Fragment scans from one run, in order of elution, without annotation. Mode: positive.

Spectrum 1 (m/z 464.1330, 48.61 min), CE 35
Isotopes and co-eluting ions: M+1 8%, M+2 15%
{195.0388, 100}, {209.1337, 93}, {194.0127, 35}, {193.0840, 31}, {208.0649, 25}, {211.1882, 22}, {210.2442, 11}, {226.8974, 10}, {207.0966, 9}, {446.5200, 8}, {192.1151, 6}, {226.2190, 5}, {239.2876, 5}, {196.0692, 5}

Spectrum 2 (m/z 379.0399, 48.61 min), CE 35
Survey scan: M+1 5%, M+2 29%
{310.9590, 100}, {309.9902, 30}

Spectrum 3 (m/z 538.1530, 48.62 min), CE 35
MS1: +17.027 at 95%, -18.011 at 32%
{521.2368, 100}, {519.2931, 47}, {283.1790, 32}, {520.1790, 19}, {469.7733, 18}, {282.2401, 15}, {529.6721, 13}, {505.8271, 11}, {284.1733, 10}, {506.4728, 9}, {364.2358, 9}, {522.0923, 8}, {510.3985, 8}, {195.2433, 8}

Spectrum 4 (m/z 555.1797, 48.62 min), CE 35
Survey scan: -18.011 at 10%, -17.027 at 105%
{548.4117, 100}, {538.3842, 86}, {537.2883, 70}, {316.2781, 66}, {536.2651, 60}, {543.1058, 55}, {461.2981, 47}, {280.2883, 42}, {426.5037, 35}, {539.4825, 32}, {521.1415, 28}, {534.8598, 27}, {417.9787, 24}, {482.2066, 22}

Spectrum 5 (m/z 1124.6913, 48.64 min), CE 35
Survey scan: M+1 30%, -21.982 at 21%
{1066.6210, 100}, {1065.5991, 53}, {1106.6234, 26}, {1105.6589, 11}, {1067.7261, 8}, {995.6445, 6}, {994.7168, 5}, {1038.6514, 4}, {1096.6746, 4}

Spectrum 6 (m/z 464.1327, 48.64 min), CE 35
{195.1617, 100}, {209.0014, 62}, {193.0899, 26}, {208.1614, 25}, {445.4940, 21}, {209.9179, 13}, {207.1315, 12}, {211.0452, 11}, {196.1455, 9}, {179.0031, 7}, {227.1194, 7}, {454.5193, 7}, {455.2115, 5}, {447.3075, 4}

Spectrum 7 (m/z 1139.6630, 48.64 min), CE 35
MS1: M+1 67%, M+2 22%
{1081.5787, 100}, {1121.5801, 37}, {1082.7146, 7}, {1010.5314, 4}

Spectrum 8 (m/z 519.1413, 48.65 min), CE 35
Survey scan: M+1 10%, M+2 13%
{281.1160, 100}, {502.9898, 62}, {267.0424, 35}, {501.4048, 7}, {500.5306, 7}, {504.1529, 6}, {298.7955, 6}, {415.0483, 5}, {483.3874, 4}

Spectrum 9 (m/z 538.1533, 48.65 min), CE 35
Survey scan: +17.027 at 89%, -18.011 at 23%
{521.2036, 100}, {519.2818, 49}, {520.5073, 48}, {522.2396, 28}, {283.1147, 25}, {519.8995, 23}, {510.3788, 20}, {494.4814, 20}, {469.7112, 18}, {267.1448, 17}, {462.3282, 16}, {381.1630, 16}, {282.0756, 14}, {501.9526, 13}

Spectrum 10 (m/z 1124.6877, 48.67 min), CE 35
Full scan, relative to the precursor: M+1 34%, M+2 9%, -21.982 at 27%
{1066.6847, 100}, {1065.8079, 68}, {1106.6812, 27}, {1105.6746, 11}, {995.6888, 8}, {1067.5326, 6}, {1096.6544, 4}

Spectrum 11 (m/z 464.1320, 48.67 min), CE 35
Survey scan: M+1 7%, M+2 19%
{195.1192, 100}, {209.0549, 91}, {208.1063, 41}, {194.0096, 32}, {193.0215, 32}, {445.3333, 23}, {211.0516, 19}, {446.3120, 16}, {207.1217, 13}, {210.1060, 13}, {191.0712, 11}, {226.9062, 9}, {192.0162, 8}, {196.0864, 7}

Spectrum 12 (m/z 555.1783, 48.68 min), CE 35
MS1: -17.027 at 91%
{548.4258, 100}, {538.3743, 78}, {537.4078, 71}, {298.3246, 57}, {536.2305, 49}, {505.7766, 45}, {316.3398, 45}, {534.6203, 34}, {482.3904, 34}, {542.2891, 34}, {499.3410, 30}, {474.4330, 27}, {533.6326, 26}, {457.9641, 24}

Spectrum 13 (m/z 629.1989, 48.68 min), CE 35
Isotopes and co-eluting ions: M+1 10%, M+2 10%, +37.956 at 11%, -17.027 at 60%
{610.3798, 100}, {611.5134, 77}, {592.8633, 35}, {593.6151, 32}, {372.0411, 27}, {355.9893, 26}, {415.2564, 20}, {430.1088, 14}, {597.3548, 13}, {355.0469, 13}, {589.1862, 13}, {371.2962, 13}, {573.5506, 13}, {407.9474, 12}

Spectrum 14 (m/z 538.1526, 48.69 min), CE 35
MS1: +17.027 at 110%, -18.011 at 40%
{521.1966, 100}, {520.3439, 32}, {522.1849, 31}, {519.2444, 29}, {529.4546, 25}, {335.3928, 24}, {283.1867, 21}, {528.4650, 15}, {501.7698, 13}, {510.2663, 13}, {281.3301, 13}, {491.0555, 12}, {523.4036, 11}, {507.3958, 11}

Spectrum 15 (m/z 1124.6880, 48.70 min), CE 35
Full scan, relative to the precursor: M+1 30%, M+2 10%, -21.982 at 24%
{1066.7002, 100}, {1065.8566, 35}, {1106.7394, 24}, {1067.6990, 8}, {995.6794, 7}, {1105.9353, 6}, {1038.5929, 5}, {1096.6715, 5}

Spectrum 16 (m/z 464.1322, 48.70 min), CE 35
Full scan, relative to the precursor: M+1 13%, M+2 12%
{195.0426, 100}, {209.1145, 98}, {208.0741, 39}, {194.1197, 38}, {193.0428, 34}, {446.3159, 26}, {445.3062, 20}, {211.0909, 17}, {207.1971, 17}, {226.8907, 11}, {210.0161, 11}, {196.1585, 9}, {178.8819, 9}, {212.8103, 7}

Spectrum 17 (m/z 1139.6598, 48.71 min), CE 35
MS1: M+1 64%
{1081.6045, 100}, {1121.5603, 40}, {1082.6201, 9}, {1010.5515, 4}

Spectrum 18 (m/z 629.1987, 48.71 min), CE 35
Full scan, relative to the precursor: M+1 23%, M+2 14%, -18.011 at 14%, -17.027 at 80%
{610.5343, 100}, {611.5022, 93}, {371.0126, 47}, {355.9787, 45}, {593.5254, 43}, {612.5284, 41}, {582.9999, 39}, {592.6059, 36}, {446.1779, 35}, {372.0560, 33}, {436.1909, 28}, {415.2267, 23}, {597.1658, 22}, {601.5495, 22}

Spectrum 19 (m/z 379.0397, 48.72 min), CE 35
{311.0304, 100}, {310.1043, 42}

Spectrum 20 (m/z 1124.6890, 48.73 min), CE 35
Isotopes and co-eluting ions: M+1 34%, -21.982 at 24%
{1066.6102, 100}, {1065.6003, 64}, {1106.6130, 25}, {1105.6240, 15}, {995.5703, 7}, {1067.7369, 6}, {994.6021, 5}, {1096.6127, 4}

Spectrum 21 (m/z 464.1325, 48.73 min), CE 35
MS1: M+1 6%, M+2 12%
{195.1226, 100}, {208.9972, 75}, {194.0854, 37}, {192.9232, 29}, {208.2200, 28}, {445.3666, 20}, {211.1579, 17}, {196.1078, 10}, {210.1480, 10}, {337.2867, 10}, {226.9940, 8}, {446.2531, 8}, {179.1411, 5}, {280.0590, 4}

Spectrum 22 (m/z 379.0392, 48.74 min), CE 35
{310.9686, 100}, {310.0276, 38}

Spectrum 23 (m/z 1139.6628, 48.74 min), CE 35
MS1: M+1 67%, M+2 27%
{1081.6128, 100}, {1121.5886, 39}, {1082.6097, 10}, {1122.7344, 5}, {1010.4600, 5}

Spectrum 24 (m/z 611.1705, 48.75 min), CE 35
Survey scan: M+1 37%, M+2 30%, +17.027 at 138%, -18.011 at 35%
{449.2362, 100}, {398.2477, 96}, {448.2607, 49}, {397.2672, 45}, {578.3425, 33}, {450.1705, 17}, {195.0436, 14}, {399.2027, 14}, {437.1765, 12}, {366.2412, 11}, {369.1570, 10}, {436.2726, 9}, {236.1273, 8}, {365.2341, 7}

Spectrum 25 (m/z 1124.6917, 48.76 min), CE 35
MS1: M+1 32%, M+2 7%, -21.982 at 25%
{1066.6127, 100}, {1065.6420, 49}, {1106.6826, 25}, {1105.6394, 9}, {1067.6013, 7}, {995.5948, 7}

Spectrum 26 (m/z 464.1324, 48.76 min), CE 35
{195.1124, 100}, {209.0423, 74}, {194.0961, 46}, {193.0521, 43}, {210.0495, 16}, {445.3821, 14}, {211.0795, 13}, {446.4359, 12}, {337.2849, 11}, {227.0998, 9}, {213.0446, 6}, {207.0692, 6}, {191.1993, 5}, {308.2298, 5}

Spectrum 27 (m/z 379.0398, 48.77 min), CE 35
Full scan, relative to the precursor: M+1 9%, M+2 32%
{310.9702, 100}, {310.0341, 40}

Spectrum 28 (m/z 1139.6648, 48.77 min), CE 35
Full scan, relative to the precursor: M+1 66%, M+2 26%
{1081.6012, 100}, {1121.6056, 38}, {1082.5940, 9}, {1010.6018, 5}

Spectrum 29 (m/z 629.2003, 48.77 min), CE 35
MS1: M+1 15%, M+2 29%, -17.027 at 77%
{610.4147, 100}, {611.3116, 66}, {597.3432, 37}, {356.0609, 30}, {371.8124, 26}, {222.9225, 25}, {593.5131, 24}, {354.8862, 19}, {414.6930, 15}, {370.8735, 14}, {224.1349, 13}, {208.2041, 12}, {612.0907, 11}, {446.1016, 11}

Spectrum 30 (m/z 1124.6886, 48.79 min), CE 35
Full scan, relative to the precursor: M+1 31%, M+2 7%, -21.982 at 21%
{1066.6045, 100}, {1065.6346, 61}, {1106.6299, 25}, {1105.6655, 13}, {1067.6074, 7}, {995.6510, 6}, {994.5798, 5}

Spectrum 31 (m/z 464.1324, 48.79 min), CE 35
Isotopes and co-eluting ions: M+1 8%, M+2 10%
{195.0295, 100}, {209.1308, 85}, {193.0005, 34}, {194.0230, 30}, {208.1448, 23}, {445.3876, 19}, {211.0596, 17}, {226.9800, 9}, {207.0941, 9}, {337.1311, 9}, {454.8313, 8}, {446.4467, 7}, {210.0865, 7}, {418.0435, 6}

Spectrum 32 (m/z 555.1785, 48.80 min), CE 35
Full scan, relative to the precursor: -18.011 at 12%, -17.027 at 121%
{548.6343, 100}, {534.6104, 84}, {538.3911, 60}, {542.7764, 60}, {537.5093, 43}, {298.2645, 41}, {461.8980, 34}, {316.3524, 31}, {531.3103, 28}, {499.0317, 27}, {536.3506, 25}, {540.1058, 24}, {533.3423, 23}, {535.5544, 23}

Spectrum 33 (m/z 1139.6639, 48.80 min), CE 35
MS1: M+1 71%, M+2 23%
{1081.5996, 100}, {1121.5881, 37}, {1082.6466, 6}, {1010.5928, 5}

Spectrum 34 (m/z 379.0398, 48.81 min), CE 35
{311.0147, 100}, {310.1501, 43}

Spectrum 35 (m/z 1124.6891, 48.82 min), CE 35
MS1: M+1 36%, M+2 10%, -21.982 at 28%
{1066.6130, 100}, {1065.6003, 54}, {1106.6576, 27}, {1105.7065, 12}, {995.6278, 9}, {1067.6069, 6}, {1096.6121, 4}

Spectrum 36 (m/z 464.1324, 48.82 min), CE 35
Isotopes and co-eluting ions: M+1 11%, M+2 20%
{209.0567, 100}, {195.0677, 98}, {193.9789, 40}, {192.9643, 32}, {208.1049, 31}, {207.1124, 21}, {445.5027, 18}, {210.9678, 15}, {337.0675, 12}, {454.5456, 9}, {196.1437, 7}, {210.0364, 7}, {178.9188, 7}, {338.3019, 6}

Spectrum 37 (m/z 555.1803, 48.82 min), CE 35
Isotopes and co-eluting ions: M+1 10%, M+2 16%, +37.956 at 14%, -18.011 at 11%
{548.6436, 100}, {536.4296, 40}, {534.9310, 39}, {537.5067, 33}, {538.3770, 31}, {523.1823, 23}, {491.1291, 23}, {542.6729, 19}, {298.2665, 19}, {540.4726, 17}, {461.5281, 16}, {539.5215, 15}, {407.3367, 15}, {520.6855, 15}

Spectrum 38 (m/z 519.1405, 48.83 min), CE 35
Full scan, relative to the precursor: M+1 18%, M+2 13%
{281.0873, 100}, {502.8197, 75}, {267.0934, 67}, {500.3935, 25}, {371.2117, 15}, {501.3669, 15}, {504.0244, 12}, {265.0358, 9}, {414.9551, 8}, {341.1680, 6}, {487.1680, 5}, {249.0758, 4}

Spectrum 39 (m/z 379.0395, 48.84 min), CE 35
{310.9685, 100}, {309.9810, 31}

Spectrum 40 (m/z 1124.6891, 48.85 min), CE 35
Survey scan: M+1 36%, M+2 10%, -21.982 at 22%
{1066.6315, 100}, {1065.6682, 39}, {1106.6282, 28}, {1105.5823, 7}, {995.6304, 7}, {1067.6323, 6}

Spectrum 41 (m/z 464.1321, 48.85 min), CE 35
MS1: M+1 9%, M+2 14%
{195.1088, 100}, {209.0220, 62}, {194.0321, 28}, {193.0270, 28}, {208.0924, 28}, {211.0045, 19}, {337.2420, 14}, {227.0924, 13}, {445.3159, 12}, {210.0690, 12}, {207.1006, 11}, {446.3279, 11}, {196.0791, 9}, {192.2021, 6}

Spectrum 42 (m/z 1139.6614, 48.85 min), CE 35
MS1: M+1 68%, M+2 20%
{1081.5586, 100}, {1121.5911, 37}, {1082.6973, 7}, {1010.4592, 5}

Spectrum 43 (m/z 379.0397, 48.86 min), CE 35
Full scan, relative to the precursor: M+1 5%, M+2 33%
{311.0052, 100}, {310.1423, 45}

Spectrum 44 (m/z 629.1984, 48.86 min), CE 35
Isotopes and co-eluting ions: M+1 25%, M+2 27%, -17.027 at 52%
{610.4041, 100}, {611.3261, 53}, {370.9968, 51}, {372.0286, 41}, {593.6053, 23}, {355.1951, 23}, {360.4022, 20}, {416.3906, 19}, {612.5027, 18}, {415.1949, 17}, {583.5324, 13}, {356.1190, 12}, {342.3735, 12}, {448.4071, 12}

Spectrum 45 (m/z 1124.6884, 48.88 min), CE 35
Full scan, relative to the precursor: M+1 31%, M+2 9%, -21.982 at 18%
{1066.6299, 100}, {1065.6371, 49}, {1106.6602, 24}, {1105.7334, 12}, {995.6085, 7}, {1067.7064, 6}, {994.7124, 5}, {1096.7051, 5}

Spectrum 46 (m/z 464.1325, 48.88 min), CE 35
{195.1271, 100}, {209.0329, 87}, {194.0596, 34}, {193.0045, 32}, {208.1531, 27}, {337.1555, 21}, {211.0455, 20}, {207.1113, 16}, {445.3593, 14}, {446.1172, 13}, {227.0274, 8}, {210.1168, 7}, {213.0544, 7}, {454.4320, 6}

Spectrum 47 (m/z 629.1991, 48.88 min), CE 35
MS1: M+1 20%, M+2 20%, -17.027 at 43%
{610.4678, 100}, {611.4362, 86}, {371.6817, 48}, {415.3354, 21}, {478.5810, 18}, {356.0186, 17}, {389.7175, 14}, {597.2598, 14}, {592.3600, 12}, {619.2235, 12}, {568.3721, 11}, {605.4681, 10}, {267.9447, 10}, {612.4885, 10}

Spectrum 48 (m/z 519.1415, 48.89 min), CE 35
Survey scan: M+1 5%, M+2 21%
{281.1180, 100}, {502.9064, 49}, {267.1241, 19}, {501.3367, 7}, {414.8790, 6}, {265.0836, 5}, {500.4061, 5}, {221.0800, 4}, {371.2113, 4}

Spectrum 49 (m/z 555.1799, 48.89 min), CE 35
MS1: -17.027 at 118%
{548.5528, 100}, {538.4037, 87}, {543.0866, 63}, {536.4824, 63}, {452.3641, 53}, {537.3521, 42}, {534.2136, 30}, {298.3578, 30}, {526.7184, 26}, {539.3791, 25}, {520.3423, 24}, {468.9426, 22}, {545.2421, 21}, {534.9610, 21}

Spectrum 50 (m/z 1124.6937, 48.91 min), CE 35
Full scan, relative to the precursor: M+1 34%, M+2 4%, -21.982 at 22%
{1066.6691, 100}, {1065.6389, 34}, {1106.6821, 23}, {1105.7273, 10}, {995.6118, 6}, {1067.6910, 6}

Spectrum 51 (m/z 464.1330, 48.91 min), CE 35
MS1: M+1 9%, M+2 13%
{195.0311, 100}, {209.0551, 59}, {193.0104, 32}, {194.0293, 29}, {208.1420, 29}, {445.3969, 25}, {211.1275, 16}, {337.2786, 15}, {207.2008, 11}, {446.3718, 9}, {226.8490, 9}, {212.0103, 7}, {210.0509, 6}, {191.9039, 6}

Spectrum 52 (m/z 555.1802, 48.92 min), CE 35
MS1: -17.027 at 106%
{534.4035, 100}, {548.4713, 80}, {538.2403, 69}, {542.7696, 60}, {537.4224, 52}, {536.4335, 45}, {457.5571, 35}, {530.1652, 26}, {543.6315, 26}, {461.7726, 24}, {546.3139, 23}, {490.1471, 22}, {482.4351, 22}, {526.3681, 20}

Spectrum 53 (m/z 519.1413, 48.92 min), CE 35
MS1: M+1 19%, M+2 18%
{281.0099, 100}, {267.1760, 77}, {502.9888, 55}, {500.5340, 24}, {371.3594, 18}, {501.4905, 14}, {504.0081, 11}, {283.0332, 8}, {502.3596, 8}, {265.0582, 7}, {298.8649, 4}, {414.9652, 4}

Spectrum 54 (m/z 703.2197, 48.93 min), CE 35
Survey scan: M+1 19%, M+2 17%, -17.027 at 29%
{428.9508, 100}, {444.9446, 98}, {430.0125, 96}, {667.6645, 88}, {445.9594, 78}, {685.3835, 62}, {666.6334, 54}, {355.0510, 51}, {370.9862, 48}, {372.0574, 42}, {519.3854, 42}, {356.0168, 37}, {281.1054, 36}, {684.6191, 36}

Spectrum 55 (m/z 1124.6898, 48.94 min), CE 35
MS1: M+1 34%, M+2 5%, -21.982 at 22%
{1066.5996, 100}, {1065.6267, 51}, {1106.6384, 26}, {1105.6401, 11}, {1067.6434, 8}, {995.5593, 7}, {1038.6604, 4}

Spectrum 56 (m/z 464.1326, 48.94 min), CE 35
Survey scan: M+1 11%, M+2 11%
{195.0663, 100}, {209.0772, 85}, {194.2328, 43}, {208.0580, 35}, {193.0844, 34}, {211.0201, 18}, {207.1634, 18}, {446.3816, 14}, {445.3490, 11}, {337.2533, 10}, {209.9821, 9}, {196.0692, 8}, {226.9526, 8}, {377.3197, 5}

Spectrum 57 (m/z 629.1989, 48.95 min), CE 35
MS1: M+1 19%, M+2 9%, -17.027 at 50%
{611.4293, 100}, {610.5136, 90}, {371.9992, 74}, {370.9955, 43}, {446.2372, 42}, {593.4536, 40}, {360.3405, 39}, {592.5098, 29}, {389.3013, 28}, {415.0576, 26}, {619.6824, 26}, {609.4173, 24}, {432.1346, 22}, {356.1452, 22}

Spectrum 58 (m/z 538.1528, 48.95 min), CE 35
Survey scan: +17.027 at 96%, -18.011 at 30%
{521.2861, 100}, {520.4852, 99}, {519.3427, 40}, {283.2097, 29}, {529.0386, 28}, {281.1412, 27}, {407.3813, 24}, {502.0281, 22}, {388.1022, 21}, {470.0294, 19}, {529.8864, 19}, {411.1057, 14}, {510.0517, 13}, {457.9325, 13}

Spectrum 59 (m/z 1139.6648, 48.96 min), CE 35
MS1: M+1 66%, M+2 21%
{1081.5836, 100}, {1121.5952, 39}, {1082.6145, 11}, {1010.5990, 5}

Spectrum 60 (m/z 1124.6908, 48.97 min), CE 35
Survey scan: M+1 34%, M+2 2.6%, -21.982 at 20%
{1066.6195, 100}, {1065.6365, 72}, {1106.6472, 24}, {1105.6863, 17}, {995.5731, 7}, {994.5671, 6}, {1067.5532, 5}

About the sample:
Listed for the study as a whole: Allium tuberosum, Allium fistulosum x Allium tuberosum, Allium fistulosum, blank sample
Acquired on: LTQ-FT (Thermo Fisher Scientific)
Run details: tissue: leaf; cultivar: Nissatonegi; organism: Allium fistulosum
Dataset: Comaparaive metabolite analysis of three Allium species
